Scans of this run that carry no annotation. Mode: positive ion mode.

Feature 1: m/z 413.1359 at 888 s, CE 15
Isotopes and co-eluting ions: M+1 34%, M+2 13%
high [over 50%]: [413.137,375.013,374.203,355.129,306.225,231.211,197.923,170.909,165.046,66.035,65.971]
mid [15 to 50%]: [355.240,330.807,225.795,215.269,205.919,200.153,179.005]

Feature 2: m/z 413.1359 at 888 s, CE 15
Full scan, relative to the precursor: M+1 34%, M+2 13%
high [over 50%]: [391.053,318.829,229.126]
mid [15 to 50%]: [396.275,390.844,386.927,357.293,319.972,264.845,252.147,220.995,131.072,95.088,57.957]

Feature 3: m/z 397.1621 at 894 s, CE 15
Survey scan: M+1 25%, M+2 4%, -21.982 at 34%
high [over 50%]: [397.166,371.064,179.035]
mid [15 to 50%]: [381.269,362.889,362.171,359.928,339.804,332.778,329.049,314.854,305.091,267.813,195.029,171.989,155.925,119.085,81.093]

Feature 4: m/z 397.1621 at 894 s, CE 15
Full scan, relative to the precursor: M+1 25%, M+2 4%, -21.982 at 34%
high [over 50%]: [397.160]
low [up to 15%]: [378.259,335.134,319.813,242.153,226.222,198.033,195.076,195.027,179.066,179.035,153.005,151.025,143.084,133.048,119.087,75.027,61.922]

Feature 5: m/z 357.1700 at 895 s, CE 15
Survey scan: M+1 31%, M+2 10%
high [over 50%]: [269.877,179.034]
mid [15 to 50%]: [340.234,319.248,315.712,307.039,301.881,271.172,268.303,267.256,262.948,261.788,252.066,213.043,213.014,191.019,137.061,81.015]

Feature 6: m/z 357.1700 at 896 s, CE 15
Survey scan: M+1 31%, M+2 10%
high [over 50%]: [338.216,268.300,88.022]
mid [15 to 50%]: [322.120,198.150,197.043,195.029,181.033,180.041,179.031,179.004,173.077,167.986,152.051,137.039,118.999,65.037,50.965]

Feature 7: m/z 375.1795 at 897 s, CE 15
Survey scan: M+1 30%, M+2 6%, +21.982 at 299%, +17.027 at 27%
high [over 50%]: [195.030,179.035]
mid [15 to 50%]: [255.064,237.075,197.045,180.037,121.016,119.086,118.999]
low [up to 15%]: [235.065,219.066,216.749,196.030,181.030,138.045,137.008,116.139,75.027]

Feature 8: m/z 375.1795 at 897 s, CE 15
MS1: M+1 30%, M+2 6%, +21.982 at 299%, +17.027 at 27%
high [over 50%]: [195.029,179.035]
mid [15 to 50%]: [197.047,137.009,121.014,118.999]
low [up to 15%]: [256.069,255.062,237.075,219.065,196.029,193.052,181.030,181.014,180.032,134.992,119.997,119.086]

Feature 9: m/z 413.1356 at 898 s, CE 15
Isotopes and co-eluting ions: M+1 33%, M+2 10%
high [over 50%]: [325.240,152.138]
mid [15 to 50%]: [413.131,373.440,350.324,128.067]
low [up to 15%]: [372.343,360.280,333.316,321.672,283.201,261.955,256.062,239.825,235.760,163.021,78.032,74.064]

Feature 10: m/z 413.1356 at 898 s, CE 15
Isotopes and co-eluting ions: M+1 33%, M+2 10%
high [over 50%]: [406.448]
mid [15 to 50%]: [408.128,352.793,309.695,296.699,263.170,204.923]
low [up to 15%]: [386.134,379.747,369.918,339.208,310.228,296.980,288.749,283.157,217.955,166.971]

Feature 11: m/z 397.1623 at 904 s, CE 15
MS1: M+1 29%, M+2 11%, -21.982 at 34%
high [over 50%]: [397.164,374.860,351.256,349.396,288.835,233.749,230.917,197.044,179.035,134.136]
mid [15 to 50%]: [374.409,299.740,272.716,235.009,196.784,187.110,164.828,126.087]

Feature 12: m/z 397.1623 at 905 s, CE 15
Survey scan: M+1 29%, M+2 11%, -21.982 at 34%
high [over 50%]: [397.158,308.811,298.164,267.917]
mid [15 to 50%]: [119.001]
low [up to 15%]: [362.407,336.989,270.779,258.962,237.078,199.029,195.033,181.032,179.036,134.991,134.976,105.980,75.023]

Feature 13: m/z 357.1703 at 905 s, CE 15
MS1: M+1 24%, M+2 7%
high [over 50%]: [304.153,179.034]
mid [15 to 50%]: [340.229,337.856,337.310,330.358,306.245,304.210,286.796,283.826,252.290,239.832,212.103,165.109,151.839,96.118,94.075,63.969]

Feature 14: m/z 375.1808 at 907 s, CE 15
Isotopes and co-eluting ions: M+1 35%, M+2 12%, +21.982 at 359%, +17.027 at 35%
high [over 50%]: [195.030,179.035]
mid [15 to 50%]: [219.065,197.045,137.007,118.998,75.027]
low [up to 15%]: [255.063,244.908,237.075,221.082,196.034,180.036,135.062,134.992,121.013,119.086,91.055]

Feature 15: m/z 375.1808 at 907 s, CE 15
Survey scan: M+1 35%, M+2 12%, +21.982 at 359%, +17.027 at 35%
high [over 50%]: [195.029,179.034]
mid [15 to 50%]: [219.067,197.043,180.037,171.011,121.014,118.998,75.027]
low [up to 15%]: [255.067,237.076,221.079,213.038,196.033,137.041,121.017,120.000,119.086]

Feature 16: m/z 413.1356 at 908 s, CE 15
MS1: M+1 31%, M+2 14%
high [over 50%]: [212.233]
mid [15 to 50%]: [400.352,224.943,201.766,100.852]
low [up to 15%]: [403.436,399.469,381.817,335.811,320.858,287.087,283.933,279.049,276.077,268.164,255.710,172.176,92.098]

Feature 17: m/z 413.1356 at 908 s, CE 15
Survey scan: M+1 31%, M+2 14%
high [over 50%]: [361.769,122.941]
low [up to 15%]: [382.203,375.362,337.787,314.841,302.156,295.981,293.033,191.772,179.031,146.041]

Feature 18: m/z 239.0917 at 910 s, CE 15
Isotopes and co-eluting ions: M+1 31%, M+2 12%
high [over 50%]: [235.150,226.159,220.966,194.796,193.015,191.191,104.086,102.946]
mid [15 to 50%]: [236.224,233.971,227.030,194.960,162.002,160.957,137.059,83.903,68.890,59.986]

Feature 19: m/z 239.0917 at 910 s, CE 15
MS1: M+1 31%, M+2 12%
high [over 50%]: [190.162]
mid [15 to 50%]: [198.012,179.034]
low [up to 15%]: [227.165,212.043,195.964,195.032,193.015,177.111,153.007,144.078,137.039,106.883]

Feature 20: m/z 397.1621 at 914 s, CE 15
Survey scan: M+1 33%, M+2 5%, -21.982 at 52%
high [over 50%]: [397.162]
low [up to 15%]: [367.730,345.245,334.270,333.797,327.694,310.906,294.103,279.847,242.084,237.075,193.227,181.034,180.939,179.034,136.012,118.999,59.928]

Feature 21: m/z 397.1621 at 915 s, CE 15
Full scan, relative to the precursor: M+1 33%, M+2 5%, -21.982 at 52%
high [over 50%]: [397.162]
mid [15 to 50%]: [137.010]
low [up to 15%]: [394.738,359.686,355.832,313.198,231.013,221.083,213.041,197.043,195.032,180.039,179.037,179.032,144.083,138.090,118.997,67.059]

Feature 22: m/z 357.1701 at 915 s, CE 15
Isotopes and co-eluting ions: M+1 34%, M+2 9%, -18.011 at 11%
high [over 50%]: [314.985,309.286,285.307,232.747,214.980,200.988,179.032,165.052,118.999]
mid [15 to 50%]: [332.275,221.076,181.035,179.037,153.100,135.011,102.012,95.985,62.093]

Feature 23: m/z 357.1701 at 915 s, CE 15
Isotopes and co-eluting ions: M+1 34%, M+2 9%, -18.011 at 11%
high [over 50%]: [262.125]
mid [15 to 50%]: [317.202,88.024]
low [up to 15%]: [343.156,318.927,316.928,259.066,255.015,245.964,238.858,195.907,184.022,137.060,120.003,118.997,90.017,79.088]

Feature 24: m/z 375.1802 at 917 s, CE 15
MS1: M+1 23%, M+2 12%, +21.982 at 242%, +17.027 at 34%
high [over 50%]: [195.030,179.034]
mid [15 to 50%]: [237.077,197.046,181.031,180.036,121.013,118.998]
low [up to 15%]: [340.165,255.064,197.028,196.036,196.027,153.001,137.011,119.087,91.057,75.027]

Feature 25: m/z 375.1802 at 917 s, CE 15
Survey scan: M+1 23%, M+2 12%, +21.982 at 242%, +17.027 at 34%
high [over 50%]: [195.030,179.034]
mid [15 to 50%]: [197.046,137.008,118.998]
low [up to 15%]: [339.163,316.931,255.069,239.090,237.075,222.087,221.083,196.035,180.036,122.013,119.998,119.086,75.026]

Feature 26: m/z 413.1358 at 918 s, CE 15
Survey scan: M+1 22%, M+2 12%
high [over 50%]: [408.165,404.373,293.031,263.225,166.142,136.989,74.090]
mid [15 to 50%]: [409.199,340.131,338.735,322.033,285.131,274.964,229.113,216.746,187.861,166.855,121.013]

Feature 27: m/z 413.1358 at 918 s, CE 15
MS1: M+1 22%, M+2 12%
high [over 50%]: [389.038,230.970,197.243,142.044]
mid [15 to 50%]: [316.848,264.152,192.773,189.873]

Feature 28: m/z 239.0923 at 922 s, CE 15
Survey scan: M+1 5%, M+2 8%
high [over 50%]: [192.979,188.007,179.034,164.995,158.849,119.056]
mid [15 to 50%]: [210.835,208.133,202.798,197.025,189.891,180.963,147.989,146.811,134.953,80.010,65.020,62.050]

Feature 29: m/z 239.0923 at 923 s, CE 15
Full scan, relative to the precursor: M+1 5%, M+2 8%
high [over 50%]: [192.977,179.034]
mid [15 to 50%]: [215.128,200.047,197.033,193.021,180.962,178.966,172.790,168.078,151.058,146.097]

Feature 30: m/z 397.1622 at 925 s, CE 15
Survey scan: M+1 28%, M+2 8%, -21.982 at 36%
high [over 50%]: [397.160]
mid [15 to 50%]: [370.011,354.801,181.042,179.035]
low [up to 15%]: [367.676,334.163,331.937,294.117,276.738,238.069,228.202,196.030,183.143,137.012,118.997,118.155,113.924]

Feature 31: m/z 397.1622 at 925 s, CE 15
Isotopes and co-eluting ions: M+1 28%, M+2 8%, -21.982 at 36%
high [over 50%]: [397.162]
mid [15 to 50%]: [373.209,360.981,359.926,339.817,337.397,325.005,321.717,309.757,270.000,233.030,197.047,196.027,181.011,180.039,119.001]
low [up to 15%]: [271.278,90.114]

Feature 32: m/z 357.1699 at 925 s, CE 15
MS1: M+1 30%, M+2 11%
high [over 50%]: [347.290,313.338,307.236,221.805,216.895,180.033,143.888,120.039]
mid [15 to 50%]: [333.691,329.293,298.707,257.885,223.220,204.089,181.032,180.044,119.866,97.121]

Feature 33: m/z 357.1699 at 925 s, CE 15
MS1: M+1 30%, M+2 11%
high [over 50%]: [340.162,323.211,300.105,278.863,195.025,142.075,91.056]
mid [15 to 50%]: [256.074,256.061,255.064,195.030,182.193,180.036,179.032,118.996,118.847,52.067]

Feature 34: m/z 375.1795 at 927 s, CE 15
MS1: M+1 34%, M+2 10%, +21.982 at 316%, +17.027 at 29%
high [over 50%]: [195.029,179.035]
mid [15 to 50%]: [237.075,221.080,197.045,196.029,180.036,118.999]
low [up to 15%]: [339.161,239.091,238.076,219.066,197.028,193.047,181.035,145.835,121.014,119.085]

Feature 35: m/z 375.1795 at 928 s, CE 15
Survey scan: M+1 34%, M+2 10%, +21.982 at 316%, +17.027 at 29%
high [over 50%]: [195.030,179.034]
mid [15 to 50%]: [221.082,219.066,197.045,180.035,121.015,118.998]
low [up to 15%]: [339.154,255.067,239.091,237.076,213.038,181.031,137.013,135.062,119.999,75.025]

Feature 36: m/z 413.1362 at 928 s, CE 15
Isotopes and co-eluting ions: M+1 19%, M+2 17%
high [over 50%]: [102.943]
mid [15 to 50%]: [406.152,399.412,395.291,373.070,364.987,355.036,350.069,349.055,338.021,336.111,336.095,333.957,304.330,254.776,226.178,191.884,179.207]

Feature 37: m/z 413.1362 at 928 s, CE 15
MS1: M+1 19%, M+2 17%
high [over 50%]: [321.378,118.998,65.007]
mid [15 to 50%]: [389.101,388.791,381.289,379.253,377.736,353.681,292.057,271.949,247.241,180.976,147.102,123.079]

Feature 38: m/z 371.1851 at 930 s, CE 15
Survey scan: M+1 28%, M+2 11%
high [over 50%]: [195.029,179.035,118.998]
mid [15 to 50%]: [219.069,135.062]
low [up to 15%]: [366.249,339.162,256.795,255.067,254.246,237.080,237.075,201.937,197.045,137.043,137.010,121.014,104.981]

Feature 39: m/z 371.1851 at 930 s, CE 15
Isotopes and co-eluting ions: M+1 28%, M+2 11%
high [over 50%]: [179.035]
mid [15 to 50%]: [195.033,195.028,137.009]
low [up to 15%]: [255.065,254.248,237.076,235.059,221.083,197.173,197.044,193.050,137.040,121.013,119.086,118.999,118.995,118.947]

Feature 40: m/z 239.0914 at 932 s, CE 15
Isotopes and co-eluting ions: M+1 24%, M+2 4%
high [over 50%]: [194.960,180.045,106.976]
mid [15 to 50%]: [232.843,232.010,200.905,194.797,192.980,179.034,152.172,140.177,135.979,121.948,108.056,106.963,88.955,56.047,52.066]

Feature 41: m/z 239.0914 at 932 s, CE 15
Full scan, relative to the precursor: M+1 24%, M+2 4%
high [over 50%]: [194.960,179.035,152.973]
mid [15 to 50%]: [199.984,192.979,159.011,153.079,60.055]

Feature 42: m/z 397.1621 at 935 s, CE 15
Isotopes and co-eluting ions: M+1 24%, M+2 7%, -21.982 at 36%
high [over 50%]: [397.165,295.821]
mid [15 to 50%]: [383.112,278.326,275.330,267.049,244.210,238.087,202.887,201.828,195.030,179.036,179.030,134.989,118.996,76.880,71.075,60.919]

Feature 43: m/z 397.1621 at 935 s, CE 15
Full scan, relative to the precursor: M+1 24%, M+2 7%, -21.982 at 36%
high [over 50%]: [397.161]
mid [15 to 50%]: [310.195,298.840]
low [up to 15%]: [378.994,365.864,312.047,255.063,237.298,237.077,225.036,197.046,195.028,192.982,180.033,179.037,137.009,134.014,121.013]

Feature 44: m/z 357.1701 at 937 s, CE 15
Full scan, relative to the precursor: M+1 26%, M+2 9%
high [over 50%]: [346.148,179.036]
mid [15 to 50%]: [353.771,330.089,299.725,293.834,267.178,219.045,192.175,189.867,184.941,180.035,174.862,174.149,148.966,144.945,97.102,88.950]

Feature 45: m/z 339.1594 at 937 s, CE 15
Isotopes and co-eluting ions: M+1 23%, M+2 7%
high [over 50%]: [240.234,239.205,237.876,167.180,135.009]
mid [15 to 50%]: [95.086,93.068]

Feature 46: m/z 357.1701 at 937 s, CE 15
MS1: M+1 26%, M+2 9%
high [over 50%]: [268.302,179.035,145.064]
mid [15 to 50%]: [325.112,321.206,316.929,260.238,255.064,237.078,225.042,213.043,192.033,145.046]
low [up to 15%]: [277.989,135.064]

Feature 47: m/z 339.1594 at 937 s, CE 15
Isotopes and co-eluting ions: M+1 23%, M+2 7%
high [over 50%]: [136.915]
mid [15 to 50%]: [304.207,273.695]
low [up to 15%]: [322.217,274.826,269.698,260.804,240.233,235.094,132.128]

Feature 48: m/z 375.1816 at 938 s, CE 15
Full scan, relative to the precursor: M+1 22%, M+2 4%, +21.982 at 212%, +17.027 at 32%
high [over 50%]: [179.034]
mid [15 to 50%]: [237.078,197.045,195.029,121.013,118.999]
low [up to 15%]: [255.069,239.091,219.065,198.047,196.032,193.970,181.032,180.035,123.010,120.000,119.085,75.026]

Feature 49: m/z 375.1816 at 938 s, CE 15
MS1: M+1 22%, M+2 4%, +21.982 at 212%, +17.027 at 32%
high [over 50%]: [195.028,179.034]
mid [15 to 50%]: [197.045,137.008,118.998]
low [up to 15%]: [339.160,255.066,237.077,219.066,213.038,196.028,193.051,181.030,180.033,121.013,120.000,119.087,75.025]

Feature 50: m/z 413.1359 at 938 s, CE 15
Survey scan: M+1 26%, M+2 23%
high [over 50%]: [406.198,338.841,335.700,331.105,309.993,233.022,98.915]
mid [15 to 50%]: [413.132,398.369,373.990,339.934,323.690,322.909,319.062,279.118,266.192,222.926,167.152]

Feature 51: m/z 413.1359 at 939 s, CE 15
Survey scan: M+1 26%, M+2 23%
high [over 50%]: [355.733]
mid [15 to 50%]: [413.132,410.941,328.977,294.871,275.072,247.306,137.855]
low [up to 15%]: [386.957,313.939,306.318]

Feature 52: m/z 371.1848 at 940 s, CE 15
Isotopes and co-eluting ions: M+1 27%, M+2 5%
high [over 50%]: [179.035]
mid [15 to 50%]: [237.079,197.044,195.029,137.008,121.014,118.998]
low [up to 15%]: [344.246,339.157,307.095,297.106,255.068,254.010,239.095,235.060,221.082,137.044,119.084]

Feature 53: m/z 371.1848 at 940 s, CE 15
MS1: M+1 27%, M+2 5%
high [over 50%]: [179.035,118.997]
mid [15 to 50%]: [295.034,197.044,195.029,119.086]
low [up to 15%]: [255.064,239.091,237.081,237.075,221.083,219.069,214.783,213.039,193.047,137.009,135.063,121.015]

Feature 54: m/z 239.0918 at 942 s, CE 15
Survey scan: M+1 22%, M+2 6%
high [over 50%]: [234.734,234.211,212.096,210.080,199.244,192.978,163.910]
mid [15 to 50%]: [237.179,235.053,228.941,217.094,216.877,211.133,184.218,168.196,151.885,102.131,94.018]

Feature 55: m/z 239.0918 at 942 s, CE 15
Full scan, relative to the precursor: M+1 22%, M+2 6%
high [over 50%]: [199.212,192.978,164.830,76.049]
mid [15 to 50%]: [234.747,197.009,189.841,189.028,156.160,126.150]

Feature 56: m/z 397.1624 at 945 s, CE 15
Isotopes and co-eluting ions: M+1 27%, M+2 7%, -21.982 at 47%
high [over 50%]: [397.164,397.159]
low [up to 15%]: [390.310,386.854,386.687,364.423,320.826,317.844,294.996,286.813,263.127,257.141,237.073,223.988,195.030,177.112,137.999,119.087]

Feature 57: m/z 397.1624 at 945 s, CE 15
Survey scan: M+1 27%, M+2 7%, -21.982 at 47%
high [over 50%]: [397.162]
mid [15 to 50%]: [179.035]
low [up to 15%]: [380.176,306.323,292.145,268.307,255.066,255.061,237.079,219.073,211.060,202.911,198.028,195.062,195.030,180.035,154.123,120.090]

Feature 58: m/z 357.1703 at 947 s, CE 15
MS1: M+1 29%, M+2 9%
high [over 50%]: [342.914,235.176]
mid [15 to 50%]: [235.251,228.102]
low [up to 15%]: [342.243,338.374,219.099,215.096,209.102,182.230,180.037,179.037,179.032,154.121,121.014,114.128,91.051,51.963]

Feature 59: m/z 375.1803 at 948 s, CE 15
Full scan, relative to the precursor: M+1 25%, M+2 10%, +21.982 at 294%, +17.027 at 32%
high [over 50%]: [179.034]
mid [15 to 50%]: [353.055,197.046,196.030,195.029,180.037,118.998]
low [up to 15%]: [340.164,256.068,255.065,239.074,238.078,237.075,221.084,181.035,137.009,121.012,119.085]

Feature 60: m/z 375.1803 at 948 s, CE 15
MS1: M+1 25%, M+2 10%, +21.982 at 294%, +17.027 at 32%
high [over 50%]: [195.030,179.035,118.998]
mid [15 to 50%]: [237.076,221.081,197.044,180.038,121.015]
low [up to 15%]: [255.067,239.074,235.062,219.064,196.033,193.048,137.009,120.089,91.054,75.026]

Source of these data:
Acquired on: Waters SYNAPT G2-S
